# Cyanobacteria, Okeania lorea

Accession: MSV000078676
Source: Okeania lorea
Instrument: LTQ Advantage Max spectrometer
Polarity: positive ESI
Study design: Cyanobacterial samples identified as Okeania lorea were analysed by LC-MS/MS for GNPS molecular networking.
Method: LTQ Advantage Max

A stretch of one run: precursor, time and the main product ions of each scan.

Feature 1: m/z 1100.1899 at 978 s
MZ	Intensity
639.4216	146
644.0024	156
779.4946	147
855.6547	410
856.7321	379
857.5403	999
871.4606	149
923.5773	258
954.7355	156
955.6675	150
967.4083	139
968.0686	177
968.6915	468
969.7454	160
979.9570	145
1000.4779	151
1001.6307	222
1002.5448	190
1054.3092	697
1055.5612	913
1056.6459	804
1065.4830	195
1066.2975	163
1071.7697	231
1072.5936	804
1081.4518	462
1082.4597	703
1083.5243	202

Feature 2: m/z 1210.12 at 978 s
MZ	Intensity
483.5623	54
527.3743	65
624.4623	47
642.5652	67
691.6308	77
705.5597	265
820.3792	53
878.2091	42
879.8324	57
891.5822	92
892.7449	78
980.6223	49
1037.0441	63
1039.9180	45
1050.7347	69
1081.8983	60
1082.6735	999
1083.7424	194
1150.6259	174
1151.7212	41
1165.7629	530
1166.8535	194
1178.8612	62
1191.4482	162
1192.1102	85

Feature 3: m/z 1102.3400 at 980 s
MZ	Intensity
857.3237	186
858.3407	480
859.4407	999
969.3273	51
1083.5254	61
1084.2382	45

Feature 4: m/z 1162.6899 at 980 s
MZ	Intensity
984.4645	49
1028.4044	59
1029.5204	83
1099.6024	68
1116.8704	143
1117.5609	999
1118.6082	268
1119.6041	64
1133.5878	106
1143.5917	228
1144.5388	75

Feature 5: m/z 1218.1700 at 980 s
MZ	Intensity
1063.7650	50
1070.2112	213
1070.9557	999
1072.0117	721
1072.9143	348
1113.9553	59
1137.4830	123
1159.5186	777

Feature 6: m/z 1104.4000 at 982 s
MZ	Intensity
411.4353	94
444.2653	58
509.6585	47
589.5066	59
688.6400	71
705.6792	43
712.6406	51
730.3071	83
847.2850	65
852.7693	42
858.8444	176
860.2659	999
861.4011	822
898.7776	50
911.1177	56
964.6832	63
971.8694	97
975.5150	120
1008.4122	55
1067.8051	41
1075.1692	76
1083.2306	42
1085.5256	280
1086.5879	235

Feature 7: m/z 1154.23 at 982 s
MZ	Intensity
508.2185	322
586.9659	235
624.1407	205
666.4551	127
701.3163	224
746.4001	306
812.6130	192
824.4453	144
891.3386	140
896.9662	161
907.8823	225
1011.0331	936
1011.8878	999
1054.4807	303
1080.4111	182
1082.6522	138
1096.0095	133
1108.1385	172
1109.3523	172
1110.6842	325
1111.6115	319
1120.2867	204
1121.0337	337
1121.9310	299
1122.9055	206
1124.1057	141
1126.9347	137
1136.1604	291

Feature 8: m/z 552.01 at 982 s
MZ	Intensity
210.2365	116
211.2058	111
244.1347	202
287.3346	42
321.0022	71
333.2683	56
362.4389	58
371.6783	51
379.0002	65
412.3566	129
418.0219	45
450.0143	80
453.2828	41
462.2236	999
465.5675	47
472.0414	41
478.0818	67
479.2723	61
485.9976	44
507.5463	131
508.2244	72
510.2829	62
523.2310	89
525.4250	87
539.0431	44
542.4186	42

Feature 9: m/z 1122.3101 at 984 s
MZ	Intensity
675.2530	44
777.2059	48
877.3668	117
878.3915	123
879.4427	145
977.7278	71
979.7629	45
980.6434	40
990.4259	152
991.5681	119
1023.3639	95
1024.5740	51
1060.3577	50
1061.4695	68
1078.5703	999
1079.6669	602
1094.4677	145
1095.4490	76
1104.5205	132
1105.5747	94

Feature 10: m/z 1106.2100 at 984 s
MZ	Intensity
844.4327	50
860.5804	163
861.5906	636
862.4800	999
863.5732	234
974.7100	47
1078.4022	117
1087.1990	87
1088.5791	107

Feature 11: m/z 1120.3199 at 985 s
MZ	Intensity
630.6275	123
729.6891	266
730.3981	295
782.5601	193
784.4226	239
875.3278	194
877.4893	287
888.8694	188
986.6289	278
987.8776	286
1003.7814	124
1019.8313	197
1020.8573	237
1031.5601	132
1062.4684	110
1074.3885	142
1075.5637	248
1076.2366	266
1076.8494	131
1077.4655	173
1078.7535	116
1085.2573	135
1085.8866	108
1091.3378	329
1099.3378	177
1101.1082	112
1101.8440	999
1102.7399	166

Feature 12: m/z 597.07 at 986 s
MZ	Intensity
244.0961	369
245.1660	83
358.0961	41
407.4200	45
457.6830	57
466.2791	65
475.3077	95
498.3017	242
499.4498	44
506.6810	60
511.5018	53
524.1130	73
530.5427	69
533.3874	45
540.3768	149
553.3932	53
554.4092	61
565.7986	54
569.2486	53
574.0741	164
574.6776	999
575.5371	148
578.7139	143
579.8348	45
580.6085	51
582.8698	110
587.7134	689
588.5689	121

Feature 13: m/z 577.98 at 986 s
MZ	Intensity
244.1786	424
262.1562	52
271.1728	57
429.1175	108
438.1929	101
444.2502	148
445.1075	199
462.2191	999
463.2595	539
496.9719	77
498.5586	48
511.6660	151
512.3635	245
513.3809	75
521.2079	73
532.2703	277
534.0001	43
550.1401	80
554.8413	96
555.8986	238
556.7678	163
559.3788	86
560.2897	72
568.1361	448
568.7667	961
569.5992	147

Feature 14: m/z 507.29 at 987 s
MZ	Intensity
180.1119	702
191.1552	110
237.1880	929
267.2915	93
313.1122	49
328.3275	44
341.2501	70
352.2021	105
369.1647	125
374.3276	77
375.4641	169
383.2373	212
384.2726	516
385.4129	63
389.2781	65
390.2283	241
391.9882	43
398.1219	154
409.4180	84
417.7473	824
427.2518	160
450.3496	42
484.0111	88
489.1948	886
490.3559	196
493.2542	999
494.1286	63
498.5711	240

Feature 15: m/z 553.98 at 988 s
MZ	Intensity
244.0511	304
245.2477	250
322.2823	119
394.9941	41
413.4388	137
414.4197	49
444.1015	85
445.4014	119
455.2378	73
462.2645	859
463.1806	999
464.1115	531
465.2726	201
486.7455	84
496.7903	113
539.0923	92
544.2352	79

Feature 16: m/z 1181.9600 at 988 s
MZ	Intensity
750.4928	73
879.2499	143
906.5254	74
935.5142	77
1000.4984	87
1021.8905	112
1026.6525	84
1039.6287	319
1040.5583	83
1048.4817	107
1077.6980	76
1083.7310	72
1102.9719	81
1116.7734	164
1117.5690	163
1118.6129	131
1126.0604	80
1134.9873	95
1136.4319	999
1137.4869	379
1138.4205	191
1146.5094	192
1150.8813	77
1152.2196	115
1160.5564	157
1161.3478	221
1162.4688	327
1163.6654	147

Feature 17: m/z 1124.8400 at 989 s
MZ	Intensity
779.3468	75
879.5134	40
992.5162	102
1025.5743	42
1062.5542	67
1080.6331	999
1081.5939	507
1096.5664	88
1106.5056	185
1107.6375	83

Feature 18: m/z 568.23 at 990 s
MZ	Intensity
244.1700	301
338.1328	48
429.3313	91
444.2521	179
462.2445	999
463.1532	47
512.1951	68
554.7380	52

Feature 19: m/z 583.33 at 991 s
MZ	Intensity
437.9602	51
504.2869	48
505.1379	55
518.6711	999

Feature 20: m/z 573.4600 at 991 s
MZ	Intensity
244.1933	48
443.2200	49
473.3108	54
499.2401	43
500.0612	47
501.0448	44
508.4994	56
513.7041	60
515.1488	49
517.5850	54
529.3613	76
536.8152	105
541.7100	82
542.9641	62
550.7807	999
551.5552	432
554.9971	65
555.8079	111
563.7828	612
564.6215	319

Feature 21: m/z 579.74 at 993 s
MZ	Intensity
244.2547	130
490.4019	70
498.7361	66
523.3861	52
525.2546	42
548.0814	139
548.9634	113
557.0209	999
557.9402	816
561.3077	58
562.1663	57
570.1549	485
570.9177	273

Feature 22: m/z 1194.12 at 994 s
MZ	Intensity
660.2528	57
700.3611	79
907.4181	46
938.7714	41
948.3519	80
988.5286	53
1051.6267	55
1065.6947	101
1120.3347	48
1121.1796	58
1131.1571	113
1132.2847	48
1137.4764	41
1147.4598	66
1148.6937	59
1149.4481	999
1150.4196	357
1158.5859	55
1160.2284	198
1160.8629	997
1161.7565	113
1165.6172	49
1174.7540	115
1175.4994	75

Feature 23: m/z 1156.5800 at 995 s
MZ	Intensity
777.4027	83
778.5095	51
911.4287	93
912.5808	69
913.4738	52
980.4374	43
1023.4349	41
1024.4490	136
1025.4917	67
1094.4985	66
1095.4594	47
1111.8719	85
1112.5923	999
1113.5526	609
1128.5399	85
1129.6637	51
1138.5295	167
1139.5927	99

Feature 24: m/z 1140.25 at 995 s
MZ	Intensity
571.1429	105
588.2161	121
893.5743	60
894.5753	205
895.5981	706
896.4539	999
897.4550	47
1096.5222	111
1097.5890	50
1121.3971	63
1122.5824	250

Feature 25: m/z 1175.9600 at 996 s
MZ	Intensity
1130.5074	292
1131.5540	195
1132.5878	137
1146.5114	50
1148.6088	44
1156.5729	999
1157.5557	694
1158.5059	86

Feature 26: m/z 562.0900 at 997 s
MZ	Intensity
244.1227	225
244.9644	43
420.1969	102
421.8508	50
431.4225	41
444.2153	60
448.2174	309
462.1603	457
463.1518	113
505.0694	70
511.2233	64
531.9553	128
538.6659	54
540.0200	313
540.9355	719
544.9618	63
547.8356	999
552.1414	169
552.9387	251
553.8810	117

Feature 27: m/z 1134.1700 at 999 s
MZ	Intensity
462.3167	215
507.5811	222
570.3090	239
576.2151	425
743.4260	271
760.8309	263
855.1360	244
870.8918	309
873.3654	319
891.4617	637
899.7837	223
960.0638	283
986.2762	316
991.7086	945
992.6425	691
993.5063	200
1014.7889	240
1021.3680	560
1032.6874	202
1076.7369	253
1088.4647	215
1089.4178	999
1090.3740	425
1091.2910	239
1114.7112	382
1115.4496	473
1116.4136	800
1117.4086	317

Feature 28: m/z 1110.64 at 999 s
MZ	Intensity
923.4681	42
967.7836	55
978.5299	43
990.6023	79
1038.4944	56
1039.6101	42
1048.5046	64
1049.4849	41
1065.9441	229
1066.5927	999
1067.6571	567
1081.9132	61
1082.5510	181
1083.5349	109
1092.6022	160
1093.6394	87

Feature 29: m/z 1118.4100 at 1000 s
MZ	Intensity
609.7847	151
643.3915	145
703.7700	160
729.1638	339
746.2431	206
760.3309	152
839.0266	155
843.5284	201
857.4590	368
873.1418	185
874.2501	320
875.5282	160
879.1764	170
949.5822	181
958.6678	170
971.4351	167
985.3705	169
1001.7035	160
1018.1154	395
1019.4867	282
1073.8783	507
1074.7429	443
1084.7981	140
1089.4285	227
1090.3608	214
1099.6736	999
1100.7010	481
1101.6040	161

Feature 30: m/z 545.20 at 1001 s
MZ	Intensity
184.1369	358
211.0818	171
236.8920	195
243.8768	193
281.2816	293
287.0715	239
315.1479	280
336.3965	180
363.4086	170
410.9001	535
411.9427	999
414.1858	200
420.8867	150
425.4610	823
455.2140	204
462.2237	532
465.3217	813
472.3981	195
485.3636	157
487.0922	294
489.3105	268
500.2684	161
501.1161	277
507.6045	188
517.2696	414
526.5292	777
527.3212	763
530.6691	703

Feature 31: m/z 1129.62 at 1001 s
MZ	Intensity
995.4641	43
996.5778	69
999.6117	182
1000.6904	41
1066.6136	44
1084.5178	999
1085.5999	205
1086.6836	48
1100.4606	74
1110.5250	198
1111.5780	64

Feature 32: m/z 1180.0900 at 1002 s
MZ	Intensity
676.4694	447
677.3080	278
678.6479	118
838.3840	115
905.5791	196
919.6295	144
993.0696	104
993.7767	116
1010.2427	100
1034.8020	117
1048.4883	87
1049.8110	114
1079.9170	129
1099.2340	114
1133.6176	397
1134.5717	868
1135.4521	989
1136.2848	725
1145.1844	87
1146.7043	423
1149.9834	256
1150.7515	284
1151.5962	486
1152.5911	332
1160.0745	95
1160.6813	290
1161.6328	999
1162.5824	474

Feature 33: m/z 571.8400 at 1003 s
MZ	Intensity
540.2097	105
541.1203	59
548.8071	491
549.5800	999
550.6602	156
553.4084	50
561.8981	215
562.6221	404
563.5944	96

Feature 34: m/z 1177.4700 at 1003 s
MZ	Intensity
1096.4410	54
1131.9508	78
1132.5662	290
1133.6013	123
1134.7220	47
1148.4344	97
1149.4677	46
1158.5394	999
1159.6129	160

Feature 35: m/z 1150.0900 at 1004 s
MZ	Intensity
457.2035	60
469.1168	48
525.4188	113
588.4016	50
648.5513	58
687.4039	71
688.5872	77
689.4182	65
768.6191	49
786.3433	62
836.7046	56
901.3452	65
905.2218	98
907.2711	94
1000.9200	52
1002.3320	59
1003.0593	150
1009.6576	999
1016.0328	88
1086.9840	77
1105.4963	814
1118.9653	89
1121.4684	115
1129.1592	60
1130.7371	109
1131.4326	72
1132.1406	101
1132.9764	122

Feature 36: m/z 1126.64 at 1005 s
MZ	Intensity
780.4677	74
882.4824	41
982.4607	56
993.5651	82
994.5470	52
1026.5376	55
1063.5387	58
1080.9445	100
1081.6614	999
1082.6147	426
1083.6920	159
1097.5887	89
1098.6364	50
1107.5568	188
1108.5492	78

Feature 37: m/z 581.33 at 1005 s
MZ	Intensity
244.0722	202
245.0921	73
449.7500	54
483.2637	46
491.1294	59
492.7903	40
500.3285	59
508.6714	63
517.2845	59
523.4344	49
524.3207	67
549.6837	144
550.6301	91
558.7722	999
559.4343	386
560.0673	288
562.5147	73
563.3536	72
566.4259	69
567.4107	45
571.4199	147
572.1134	493
573.1637	123

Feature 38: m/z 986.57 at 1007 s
MZ	Intensity
639.0583	45
696.4253	117
839.6565	198
840.6565	73
857.6216	999
858.7020	43

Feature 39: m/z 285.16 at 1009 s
MZ	Intensity
87.8737	43
132.9621	71
147.0516	55
149.0571	48
173.1383	51
185.2008	40
187.0082	43
197.1057	56
211.1076	84
215.1064	74
225.2268	99
227.0495	154
229.1738	56
241.2154	189
242.1695	233
243.1386	162
257.2145	57
267.2244	999

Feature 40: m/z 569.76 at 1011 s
MZ	Intensity
244.1075	225
338.2601	46
429.3628	96
444.2185	112
462.2381	999
463.1857	235
512.3517	105
548.8152	163
554.8698	55
561.9308	58

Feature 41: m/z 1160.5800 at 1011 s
MZ	Intensity
780.3596	63
916.3710	51
1027.5410	99
1097.6276	61
1115.5211	999
1116.5896	475
1117.7137	155
1131.5438	100
1132.5870	53
1141.5018	150
1142.6576	103

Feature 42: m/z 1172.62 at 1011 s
MZ	Intensity
793.4427	77
995.5450	43
1040.5776	115
1041.9298	62
1110.6156	84
1111.5762	72
1128.5098	999
1129.5848	505
1144.4720	107
1145.5321	73
1154.5344	159
1155.6559	85

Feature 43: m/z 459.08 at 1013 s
MZ	Intensity
172.0822	109
196.1275	102
325.7927	52
371.0848	44
399.0686	999
401.3919	43
422.2283	59
431.0972	84
440.2824	349
441.3994	68

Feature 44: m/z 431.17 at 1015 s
MZ	Intensity
154.8441	55
230.7739	46
247.2466	119
287.3566	49
304.1201	63
317.3453	49
325.9702	73
331.8862	44
345.3292	65
349.0746	77
370.3676	47
371.3136	83
373.1924	58
374.1572	40
376.8499	83
386.1170	64
388.7091	262
399.2896	115
401.2296	65
402.4759	244
403.3995	79
412.4322	379
413.3067	999
422.8631	56
429.4693	180

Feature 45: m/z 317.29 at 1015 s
MZ	Intensity
111.0079	48
145.1022	60
149.0290	82
162.8589	87
174.9993	48
189.7728	72
203.1230	89
231.1990	50
239.0015	110
253.2407	84
257.1367	355
271.1923	109
275.3010	150
280.9151	130
284.9805	53
289.3030	47
298.1942	110
299.2192	999

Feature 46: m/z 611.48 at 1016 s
MZ	Intensity
537.4509	292
538.4058	339
539.4034	84
551.3250	85
565.4204	261
566.5577	154
567.4561	999
568.4776	390
579.3419	56

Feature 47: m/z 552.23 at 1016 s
MZ	Intensity
244.1768	196
412.4469	57
444.1840	82
462.2093	999
463.1725	195
494.4391	50
495.2882	67
537.9880	74

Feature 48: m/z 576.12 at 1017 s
MZ	Intensity
244.1883	260
344.9312	49
436.2886	83
444.2065	136
445.3582	58
462.1794	999
463.1194	192
511.5768	83
519.5098	105
561.9088	101

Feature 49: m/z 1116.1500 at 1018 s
MZ	Intensity
779.3723	207
780.3488	266
781.3950	181
871.4639	334
872.4381	999
873.3246	460
937.6862	132
970.8199	161
982.7306	128
983.5414	397
984.5054	244
985.5631	163
986.4802	365
1015.5063	134
1016.4426	294
1017.0851	126
1017.6857	164
1056.9279	137
1069.4169	192
1070.8943	150
1071.6533	722
1072.5995	319
1073.6500	181
1081.5817	147
1087.5295	447
1096.9476	129
1097.6718	605
1098.6149	405

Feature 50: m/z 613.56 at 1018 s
MZ	Intensity
538.6754	111
539.4611	270
540.3735	232
553.4136	65
567.4171	278
568.5565	165
569.4794	999
570.5057	147
581.3049	57
595.3858	45

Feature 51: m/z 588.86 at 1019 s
MZ	Intensity
498.4818	51
507.5208	61
557.0461	132
558.0250	91
566.0976	999
566.9234	218
567.6125	87
570.1309	56
578.9918	214
579.6498	176
